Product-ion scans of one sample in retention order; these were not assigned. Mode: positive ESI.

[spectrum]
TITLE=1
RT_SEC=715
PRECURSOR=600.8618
# m/z  intensità
226.950  100
430.913  62
362.931  44
158.965  36
227.954  25
498.895  22
294.938  17
431.921  17
463.757  14
265.952  11
405.905  11
447.900  10
259.914  9
228.959  9
363.932  9
457.010  9
327.194  8
364.938  8

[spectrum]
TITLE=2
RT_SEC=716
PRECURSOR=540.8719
# m/z  intensità
200.954  100
158.966  46
265.964  40
226.953  33
255.942  32
158.995  27
229.945  26
270.909  26
197.992  21
129.987  21
135.005  19
336.921  19
132.984  19
253.012  18
304.971  18
216.931  18
379.913  18
301.205  17

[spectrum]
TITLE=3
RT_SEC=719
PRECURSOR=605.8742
# m/z  intensità
200.950  100
265.962  61
226.951  34
158.966  33
336.929  19
129.991  17
266.962  16
487.288  15
174.955  15
337.932  15
285.078  15
277.177  15
339.283  15
197.975  14
262.874  13
200.979  13
235.802  13
302.978  13

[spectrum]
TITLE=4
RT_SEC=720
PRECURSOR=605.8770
# m/z  intensità
226.951  100
200.952  62
158.965  50
265.961  48
603.467  33
129.989  31
198.969  19
336.921  18
319.182  18
174.938  17
146.986  17
603.381  16
237.145  16
322.154  16
404.923  16
197.982  15
447.894  13
302.213  13

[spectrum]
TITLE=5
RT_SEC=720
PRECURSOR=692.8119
# m/z  intensità
226.949  100
158.960  35
430.919  32
200.949  31
336.924  27
111.004  26
404.915  25
352.897  24
448.906  24
357.140  24
216.921  24
437.202  21
218.922  20
427.284  20
393.293  19
362.936  19
421.892  19
488.998  19

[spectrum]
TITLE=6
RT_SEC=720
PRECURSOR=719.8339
# m/z  intensità
226.953  100
362.920  36
243.941  36
498.895  31
336.922  31
242.918  29
245.991  27
453.221  23
200.950  21
90.987  21
197.979  20
447.893  19
244.925  19
394.881  18
445.976  17
135.001  16
295.914  16
420.880  16

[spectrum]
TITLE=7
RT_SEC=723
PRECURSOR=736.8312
# m/z  intensità
226.950  100
430.916  56
362.924  35
158.969  31
227.956  28
634.872  25
702.852  24
566.892  22
363.066  18
300.086  18
258.895  17
294.943  17
702.533  16
399.241  15
469.927  15
325.953  15
530.871  15
330.243  14

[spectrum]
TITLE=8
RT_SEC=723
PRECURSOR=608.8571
# m/z  intensità
200.952  100
336.926  91
265.959  64
226.950  60
404.914  29
472.910  26
294.940  25
430.914  24
268.934  17
311.933  17
379.916  16
401.961  16
606.522  16
362.929  15
298.915  15
158.964  15
266.985  14
333.957  14

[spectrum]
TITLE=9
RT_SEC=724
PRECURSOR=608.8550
# m/z  intensità
336.926  100
265.964  91
226.952  75
200.953  56
404.911  53
430.923  45
158.963  34
362.931  32
242.925  28
294.951  21
606.423  21
401.948  20
129.990  19
450.975  18
472.899  18
333.942  17
161.086  17
309.144  16

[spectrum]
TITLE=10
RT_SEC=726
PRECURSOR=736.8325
# m/z  intensità
226.949  100
430.913  48
158.966  47
498.903  47
362.934  21
702.870  21
447.894  19
634.885  19
193.129  16
702.836  15
432.910  15
328.981  14
536.990  14
271.146  13
566.913  13
469.900  13
566.881  13
227.956  12

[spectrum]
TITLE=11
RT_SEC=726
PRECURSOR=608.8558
# m/z  intensità
336.927  100
265.961  66
200.950  65
226.951  64
129.989  35
447.908  30
337.926  28
472.912  28
404.917  27
268.966  25
294.943  25
171.144  22
158.968  21
265.095  20
540.922  18
565.395  18
136.011  17
470.914  17

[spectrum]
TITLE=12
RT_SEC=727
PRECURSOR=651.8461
# m/z  intensità
226.953  100
158.963  55
243.944  42
265.969  35
200.960  32
216.919  24
106.952  21
430.915  21
362.933  20
223.094  19
604.875  19
613.511  18
244.975  18
313.044  18
174.946  17
242.927  17
236.178  16
267.118  16

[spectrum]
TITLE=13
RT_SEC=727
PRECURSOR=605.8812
# m/z  intensità
200.950  100
226.950  43
265.961  38
268.946  24
158.963  20
336.931  19
129.987  19
197.976  18
130.019  16
475.152  15
123.046  15
435.910  13
173.077  13
447.323  13
243.939  13
308.158  13
106.950  13
302.954  12

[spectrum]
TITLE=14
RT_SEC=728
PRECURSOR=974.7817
# m/z  intensità
430.915  100
566.891  84
498.908  64
226.951  45
362.933  43
702.867  26
634.876  21
770.841  15
499.901  14
771.857  13
906.837  13
294.942  13
472.898  12
635.866  12
311.142  11
297.002  11
158.962  11
635.915  10

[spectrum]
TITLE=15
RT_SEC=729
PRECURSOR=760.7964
# m/z  intensità
226.952  100
352.895  45
420.883  40
216.920  37
158.968  33
336.923  32
362.932  29
515.890  23
540.891  23
464.884  22
608.891  22
422.888  22
541.877  22
393.301  21
339.046  21
488.868  21
419.962  21
218.928  20

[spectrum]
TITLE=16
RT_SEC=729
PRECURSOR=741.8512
# m/z  intensità
265.963  100
226.953  97
336.926  72
404.917  47
158.964  34
200.953  34
362.923  33
401.934  32
333.962  28
583.897  25
383.731  21
290.979  21
227.956  20
265.105  20
435.075  20
430.732  19
134.087  18
508.954  18

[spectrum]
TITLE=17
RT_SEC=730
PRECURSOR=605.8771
# m/z  intensità
200.951  100
265.963  43
226.952  34
158.963  23
336.928  21
129.988  18
197.969  13
318.941  13
545.844  13
291.223  12
242.933  12
237.151  11
266.965  10
378.923  10
394.285  10
401.973  10
237.112  9
294.944  9

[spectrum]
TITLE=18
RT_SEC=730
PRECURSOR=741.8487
# m/z  intensità
226.952  100
336.926  55
200.949  46
265.962  40
158.962  36
362.923  28
375.935  24
430.916  23
401.943  18
241.196  17
404.910  16
608.885  16
228.956  15
202.024  15
220.028  14
242.931  14
230.922  14
335.102  14

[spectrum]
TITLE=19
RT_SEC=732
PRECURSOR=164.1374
# m/z  intensità
135.103  100
134.096  81
148.111  46
149.119  33
120.081  23
150.125  16
136.109  16
105.081  10
122.094  10
91.055  9
121.092  9
107.075  9
106.064  9
133.089  8
137.113  8
147.102  8
146.100  8
132.083  8

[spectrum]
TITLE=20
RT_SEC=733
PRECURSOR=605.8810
# m/z  intensità
200.951  100
265.960  70
226.951  37
197.977  32
158.963  23
439.214  20
135.006  18
603.441  17
242.988  16
337.164  16
368.890  16
216.913  16
329.230  16
129.988  16
227.953  16
243.946  16
135.049  15
441.930  15

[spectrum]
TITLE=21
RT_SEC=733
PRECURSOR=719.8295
# m/z  intensità
226.952  100
362.923  51
242.928  31
469.926  21
294.934  20
472.890  16
430.913  15
536.050  14
405.924  14
462.877  14
446.907  14
252.128  13
336.933  13
379.913  13
244.978  13
608.890  13
310.934  12
327.917  12

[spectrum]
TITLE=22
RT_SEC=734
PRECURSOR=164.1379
# m/z  intensità
135.103  100
134.096  92
149.118  34
121.088  24
136.107  18
120.080  18
148.113  15
93.068  10
117.073  10
149.082  10
146.039  10
134.128  9
147.101  8
162.122  7
146.070  7
146.099  7
116.059  6
122.006  6

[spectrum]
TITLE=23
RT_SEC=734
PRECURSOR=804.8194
# m/z  intensità
226.948  100
430.913  55
158.961  46
294.937  38
566.885  38
362.923  36
702.850  27
228.951  21
538.287  17
243.931  17
673.910  17
770.869  16
291.167  16
775.843  16
599.849  15
703.872  15
498.906  15
531.872  15

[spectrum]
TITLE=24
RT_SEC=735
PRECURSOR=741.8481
# m/z  intensità
265.958  100
336.925  62
226.951  54
362.929  31
404.909  30
200.956  29
472.906  22
430.905  16
158.962  15
235.163  15
583.850  15
161.146  14
90.978  14
375.215  13
446.889  13
410.849  13
698.857  13
198.951  13

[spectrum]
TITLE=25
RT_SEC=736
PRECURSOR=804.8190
# m/z  intensità
226.949  100
158.963  43
362.932  35
634.873  33
498.910  29
430.914  28
431.911  26
566.893  24
771.842  22
703.854  17
567.895  17
255.930  15
294.938  15
120.992  15
228.957  14
437.142  14
583.884  14
303.275  14

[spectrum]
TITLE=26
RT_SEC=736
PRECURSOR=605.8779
# m/z  intensità
200.950  100
226.951  68
265.962  63
158.961  29
197.977  28
603.408  23
266.968  18
403.269  17
145.986  15
242.928  15
295.052  15
315.180  15
447.910  15
336.926  15
230.921  14
585.188  14
129.985  14
230.051  14

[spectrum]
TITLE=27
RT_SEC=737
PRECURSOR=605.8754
# m/z  intensità
200.952  100
129.988  60
226.949  55
265.962  55
158.963  38
603.395  26
446.909  21
336.928  20
251.155  19
447.898  19
556.824  19
356.937  18
249.134  18
268.958  18
361.173  17
242.916  17
268.932  17
535.390  16

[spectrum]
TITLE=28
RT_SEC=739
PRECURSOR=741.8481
# m/z  intensità
226.949  100
200.954  60
362.925  60
265.963  54
336.931  50
404.912  48
129.988  36
158.965  36
430.910  32
266.964  30
233.087  26
242.921  25
297.839  25
356.201  23
211.029  21
446.914  21
703.413  20
469.916  19

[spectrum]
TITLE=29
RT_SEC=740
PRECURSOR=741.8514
# m/z  intensità
226.951  100
265.964  70
336.926  58
404.919  36
158.966  30
401.945  28
294.941  23
200.951  22
430.916  21
540.884  14
500.902  14
739.722  14
275.167  13
584.947  13
438.187  13
266.960  12
443.921  12
363.929  12

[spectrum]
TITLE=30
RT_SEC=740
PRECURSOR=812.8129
# m/z  intensità
226.951  100
608.877  83
150.128  65
469.928  45
265.971  32
540.894  28
362.932  25
674.882  24
242.940  22
537.925  22
288.155  21
336.921  20
404.927  20
742.849  20
605.195  19
227.954  18
401.927  18
634.878  18

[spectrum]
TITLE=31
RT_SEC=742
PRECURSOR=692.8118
# m/z  intensità
226.952  100
216.925  49
336.928  34
362.926  27
218.924  27
158.965  23
352.894  22
353.065  15
226.885  14
404.902  14
420.889  14
242.930  14
430.919  14
149.025  14
198.981  14
322.102  14
354.904  14
626.558  14

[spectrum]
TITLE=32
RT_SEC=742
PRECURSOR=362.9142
# m/z  intensità
158.963  100
230.056  50
226.949  39
240.058  31
90.980  31
231.063  26
159.967  16
233.055  15
232.061  14
149.122  13
241.279  13
215.032  13
241.056  12
303.186  11
225.027  11
344.224  11
361.194  10
193.082  8

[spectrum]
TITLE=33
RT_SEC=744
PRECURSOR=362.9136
# m/z  intensità
158.964  100
90.977  56
226.953  52
230.059  32
232.060  30
240.058  19
307.150  18
217.036  18
290.168  18
215.038  16
148.923  16
238.094  16
148.113  13
267.056  13
227.951  13
232.092  13
231.062  11
212.052  10

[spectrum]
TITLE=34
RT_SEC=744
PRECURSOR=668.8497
# m/z  intensità
226.950  100
430.913  55
362.928  44
566.891  32
158.963  29
431.917  15
498.902  15
243.945  14
499.934  13
227.953  12
462.972  12
554.903  12
636.848  12
634.879  12
216.936  12
465.227  11
610.434  11
228.958  11

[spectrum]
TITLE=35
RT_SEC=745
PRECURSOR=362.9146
# m/z  intensità
158.964  100
232.056  63
226.951  58
230.057  28
90.980  28
240.056  25
160.963  23
242.054  21
162.952  20
150.100  19
231.854  18
218.042  17
165.129  16
231.058  16
205.113  16
233.062  16
159.984  15
352.047  15

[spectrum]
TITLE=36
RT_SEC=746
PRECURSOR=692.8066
# m/z  intensità
226.951  100
158.965  44
362.919  26
420.883  24
570.847  19
218.916  17
336.925  17
422.914  15
472.903  15
284.908  15
402.942  14
172.031  14
623.367  14
187.135  13
627.603  13
282.971  13
294.943  13
352.895  13

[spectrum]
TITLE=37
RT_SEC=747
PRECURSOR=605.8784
# m/z  intensità
226.950  100
265.962  86
200.950  79
336.924  31
129.987  29
232.057  16
318.201  16
362.917  16
231.059  16
106.951  15
489.287  15
411.196  15
197.976  14
447.901  14
442.723  14
158.963  13
313.021  13
457.258  13

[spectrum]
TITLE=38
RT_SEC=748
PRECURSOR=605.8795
# m/z  intensità
200.952  100
226.951  36
129.987  34
158.967  30
265.961  20
362.925  18
365.246  14
197.970  14
266.955  13
456.872  11
216.921  11
106.949  10
201.959  10
295.152  10
333.214  10
300.220  10
306.929  10
603.505  10

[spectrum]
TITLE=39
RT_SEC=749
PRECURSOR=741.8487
# m/z  intensità
226.949  100
472.899  54
336.932  29
401.944  28
294.941  26
362.921  25
430.918  23
469.960  23
470.933  23
447.909  21
265.964  19
265.915  18
605.903  18
473.903  18
158.962  17
268.958  17
430.983  17
421.880  16

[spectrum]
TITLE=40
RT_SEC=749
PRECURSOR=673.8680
# m/z  intensità
226.949  100
265.960  55
200.954  47
336.932  39
197.977  33
174.933  21
268.934  20
158.964  19
430.906  19
361.278  19
570.879  19
437.191  17
625.571  17
437.168  16
423.242  16
362.924  16
268.062  15
353.917  15

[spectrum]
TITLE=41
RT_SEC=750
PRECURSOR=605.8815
# m/z  intensità
226.952  100
200.950  92
265.961  84
158.963  45
197.976  42
201.956  39
336.927  37
129.986  34
109.967  20
230.925  19
498.905  19
195.089  19
196.950  18
266.951  18
366.913  17
361.179  16
603.509  16
461.353  16

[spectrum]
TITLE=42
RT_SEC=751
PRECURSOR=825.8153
# m/z  intensità
226.953  100
362.920  24
197.970  23
158.964  19
540.891  19
624.840  19
556.900  16
294.942  15
216.918  14
295.934  13
746.881  13
556.864  12
242.913  12
270.985  12
333.951  12
498.882  12
265.966  12
636.427  12

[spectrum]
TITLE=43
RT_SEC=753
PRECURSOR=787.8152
# m/z  intensità
226.952  100
362.927  36
265.966  32
294.937  31
158.964  27
310.933  24
528.907  23
447.903  22
634.890  19
135.006  18
511.910  18
228.959  17
363.918  17
244.923  17
785.721  17
174.939  16
227.960  16
200.952  16

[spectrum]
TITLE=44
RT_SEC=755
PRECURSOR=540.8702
# m/z  intensità
200.952  100
226.953  29
158.963  26
198.979  19
316.952  19
282.281  19
299.298  17
90.977  17
485.378  17
150.123  16
266.960  15
197.981  15
175.954  14
228.962  14
135.004  14
265.963  14
268.947  14
362.939  14

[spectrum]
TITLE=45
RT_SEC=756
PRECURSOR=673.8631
# m/z  intensità
226.953  100
200.951  44
158.966  42
265.962  36
294.940  32
404.914  31
336.930  30
247.002  20
352.885  18
362.928  18
305.159  17
489.865  17
244.923  16
430.911  15
570.873  15
136.116  15
401.941  15
472.912  15

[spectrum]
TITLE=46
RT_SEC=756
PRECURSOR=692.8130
# m/z  intensità
226.955  100
216.919  54
362.927  46
200.950  36
218.923  35
427.127  22
690.608  22
430.998  21
276.923  20
294.952  20
285.110  19
135.002  19
542.885  19
298.916  18
336.929  18
158.964  18
150.133  17
354.905  17

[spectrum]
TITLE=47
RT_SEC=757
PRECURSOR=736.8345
# m/z  intensità
226.950  100
430.917  55
566.892  27
227.951  25
702.872  23
294.938  22
362.932  21
462.888  21
634.861  19
431.905  16
573.202  16
242.933  15
598.977  15
129.989  15
158.963  14
464.879  14
367.352  14
670.162  14

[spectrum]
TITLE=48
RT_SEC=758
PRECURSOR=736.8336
# m/z  intensità
226.950  100
362.931  55
566.896  38
430.915  37
227.952  31
498.891  27
634.878  24
702.858  21
90.980  21
703.870  20
492.886  17
431.907  17
466.011  17
158.968  17
295.938  16
463.955  15
227.001  15
499.905  15

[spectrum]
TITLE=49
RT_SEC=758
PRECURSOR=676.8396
# m/z  intensità
336.925  100
226.949  85
265.960  62
404.913  58
430.919  38
362.928  28
469.930  25
227.952  24
276.937  21
182.087  21
401.940  21
403.929  20
566.905  20
338.938  19
434.886  18
473.880  18
270.977  18
604.858  18

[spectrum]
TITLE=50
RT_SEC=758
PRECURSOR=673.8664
# m/z  intensità
265.960  100
226.953  88
200.952  55
158.966  44
336.924  34
174.937  24
362.915  22
216.918  20
498.882  20
227.954  19
243.941  18
404.916  18
90.974  18
234.897  17
321.119  17
378.891  17
567.431  17
339.157  17

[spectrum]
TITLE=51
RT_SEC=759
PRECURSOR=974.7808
# m/z  intensità
430.838  100
566.789  97
226.911  76
362.865  69
634.762  66
702.729  55
158.936  54
498.818  53
294.887  32
363.864  22
499.822  17
809.712  15
498.512  14
567.800  14
242.888  12
436.785  12
702.852  12
501.819  12

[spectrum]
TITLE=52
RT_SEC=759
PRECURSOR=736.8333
# m/z  intensità
226.912  100
362.859  72
430.841  31
498.814  31
702.733  19
158.934  15
294.886  15
634.762  15
90.962  13
431.868  12
465.119  12
566.787  12
431.841  12
532.778  11
352.845  10
626.752  10
464.266  10
469.852  9

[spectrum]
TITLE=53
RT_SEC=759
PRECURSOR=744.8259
# m/z  intensità
226.915  100
265.917  75
404.838  58
401.866  50
540.793  48
472.825  47
336.870  37
430.837  37
362.868  29
469.847  23
537.813  22
608.779  22
227.910  20
200.915  19
471.860  19
651.746  18
377.924  17
402.876  17

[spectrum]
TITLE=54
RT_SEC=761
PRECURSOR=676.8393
# m/z  intensità
336.839  100
404.810  68
472.788  57
265.893  42
226.892  42
200.900  36
362.832  30
401.837  29
158.923  26
540.748  24
498.771  21
321.072  20
337.852  20
198.901  19
472.940  19
174.887  18
447.779  18
612.843  18

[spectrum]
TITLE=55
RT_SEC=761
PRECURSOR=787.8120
# m/z  intensità
226.892  100
243.878  49
362.829  32
430.804  31
378.799  26
158.922  25
242.868  22
363.835  20
405.823  19
394.214  19
385.059  16
566.729  16
379.814  15
702.703  15
556.723  15
473.767  14
498.769  14
227.895  13

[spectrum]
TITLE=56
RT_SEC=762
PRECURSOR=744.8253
# m/z  intensità
472.860  100
540.847  68
226.932  62
362.894  57
430.880  55
404.879  39
336.896  38
242.903  31
473.861  31
337.910  29
469.886  29
608.823  28
498.853  28
401.898  26
537.868  25
200.936  25
265.939  25
335.923  22

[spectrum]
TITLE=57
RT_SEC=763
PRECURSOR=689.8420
# m/z  intensità
226.931  100
430.877  70
472.857  44
608.839  39
566.833  32
265.941  31
401.902  29
566.001  27
469.879  24
294.905  24
498.845  22
682.780  21
266.958  20
336.893  20
362.893  20
537.883  19
556.811  19
606.841  17

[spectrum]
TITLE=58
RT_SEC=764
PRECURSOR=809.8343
# m/z  intensità
226.950  100
469.913  47
150.128  46
265.961  45
362.924  44
401.939  40
336.931  38
294.939  27
333.940  20
341.128  20
404.927  19
696.996  19
540.882  19
378.904  18
430.920  18
269.983  17
728.823  17
437.188  17

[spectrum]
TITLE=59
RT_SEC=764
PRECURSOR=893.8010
# m/z  intensità
226.948  100
362.934  27
488.864  22
438.200  19
158.968  19
556.841  19
809.845  19
265.954  19
760.824  19
294.944  18
624.922  16
305.132  15
242.929  15
270.967  15
663.884  15
382.292  15
519.453  15
838.813  14

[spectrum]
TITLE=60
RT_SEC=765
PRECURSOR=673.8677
# m/z  intensità
200.951  100
226.949  78
265.961  69
336.926  40
174.961  24
379.914  22
158.964  21
243.941  18
239.101  17
401.938  17
333.947  16
515.880  15
582.884  14
267.052  14
404.916  14
572.890  14
218.992  13
401.241  13

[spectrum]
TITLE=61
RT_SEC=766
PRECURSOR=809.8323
# m/z  intensità
226.951  100
200.948  38
150.126  37
265.962  36
404.904  29
294.935  29
362.924  24
336.923  23
404.933  18
472.895  18
634.862  18
289.157  17
430.912  17
363.927  17
135.102  16
279.117  16
354.883  15
378.913  14

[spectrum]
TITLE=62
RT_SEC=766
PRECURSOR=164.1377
# m/z  intensità
135.104  100
134.097  77
149.119  44
120.082  18
146.096  16
121.090  12
148.111  12
119.071  10
92.054  7
133.089  7
103.059  7
136.107  7
95.072  7
107.075  7
147.106  6
115.053  6
118.071  5
132.069  5

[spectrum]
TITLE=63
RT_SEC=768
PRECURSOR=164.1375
# m/z  intensità
135.103  100
134.096  69
149.120  25
164.141  22
120.081  19
136.109  19
148.113  15
121.089  15
150.124  13
133.078  8
146.090  8
93.076  6
105.066  5
108.072  4
107.083  4
118.062  4
119.061  4
121.150  4

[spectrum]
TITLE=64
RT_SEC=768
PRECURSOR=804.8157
# m/z  intensità
226.950  100
362.923  48
158.965  36
702.872  36
770.856  33
498.933  30
430.918  26
532.875  22
512.889  17
499.893  17
273.103  16
446.867  16
583.873  16
294.937  15
540.880  15
558.879  15
634.880  15
431.909  14

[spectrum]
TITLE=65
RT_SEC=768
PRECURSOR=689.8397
# m/z  intensità
226.952  100
294.930  34
540.894  30
216.920  28
362.924  27
420.885  26
352.902  25
158.960  24
566.892  23
430.912  22
608.892  22
265.960  20
537.913  20
320.225  19
485.918  18
81.054  17
634.866  17
676.862  17

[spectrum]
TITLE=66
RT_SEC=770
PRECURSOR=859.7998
# m/z  intensità
226.953  100
294.936  31
430.921  30
447.911  29
469.923  28
362.924  23
158.968  23
515.906  20
651.848  19
227.960  17
521.245  17
431.916  16
498.903  16
265.960  16
417.234  15
270.975  15
724.129  15
634.890  14

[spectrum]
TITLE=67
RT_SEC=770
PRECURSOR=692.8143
# m/z  intensità
226.952  100
216.926  58
158.965  43
430.916  41
336.921  33
434.888  29
200.955  25
420.878  23
227.002  20
540.892  20
689.544  20
218.919  19
404.938  18
351.026  17
227.966  17
394.160  16
690.532  16
354.901  16

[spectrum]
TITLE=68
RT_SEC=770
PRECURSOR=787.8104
# m/z  intensità
226.951  100
362.929  50
243.942  34
379.915  29
447.897  21
294.942  20
401.949  20
311.933  17
265.967  16
430.927  16
514.912  15
228.952  14
732.535  14
310.939  13
329.246  13
380.883  13
184.075  12
239.974  12

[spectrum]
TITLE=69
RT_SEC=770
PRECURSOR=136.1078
# m/z  intensità
121.089  100
120.082  51
106.067  40
134.097  24
91.056  17
122.093  15
119.073  12
107.072  10
75.956  7
108.086  6
124.020  5
79.055  5
118.060  4
120.842  4
124.080  4
123.086  4
121.130  3
117.074  3

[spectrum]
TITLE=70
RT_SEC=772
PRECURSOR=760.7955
# m/z  intensità
226.949  100
352.898  48
362.925  40
216.925  31
294.940  29
354.882  25
420.896  25
340.200  19
406.943  19
337.782  18
422.886  18
430.917  18
311.163  17
608.860  17
393.301  16
703.840  15
421.063  14
218.925  14

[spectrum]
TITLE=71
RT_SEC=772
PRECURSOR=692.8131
# m/z  intensità
226.951  100
216.919  40
265.956  25
200.947  23
336.930  23
540.896  20
362.921  19
232.889  19
218.935  17
300.917  17
430.916  17
159.024  16
638.872  16
393.313  15
384.389  14
216.959  14
242.929  13
352.898  13

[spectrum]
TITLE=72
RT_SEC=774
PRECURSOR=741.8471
# m/z  intensità
226.949  100
336.921  53
265.962  47
362.925  36
404.910  34
401.935  27
200.950  26
430.901  24
472.911  23
498.891  23
243.929  23
362.993  19
216.918  18
473.915  17
506.866  17
158.964  17
381.283  16
488.896  16

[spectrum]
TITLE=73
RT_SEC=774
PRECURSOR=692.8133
# m/z  intensità
226.950  100
336.932  33
216.923  33
158.960  28
420.874  25
284.902  23
422.893  23
548.841  22
354.884  20
570.863  20
283.979  20
196.765  19
198.957  18
690.173  18
420.906  17
227.223  17
540.893  17
404.901  16

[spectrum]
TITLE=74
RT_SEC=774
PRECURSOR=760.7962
# m/z  intensità
226.946  100
430.904  39
362.924  32
158.964  25
472.899  21
399.191  18
700.890  17
363.144  16
473.902  16
524.856  15
540.884  14
485.906  14
135.003  13
336.923  13
404.909  13
352.028  12
319.107  12
623.297  12

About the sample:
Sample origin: Acropora yongei
Instrument: maXis
Material: coral tissue extract
Method: C18 UPLC, positive ESI, maXis Q-TOF
Extract: 70% methanol
Project: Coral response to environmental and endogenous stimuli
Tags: coral, bleaching, growth, ontogeny
MassIVE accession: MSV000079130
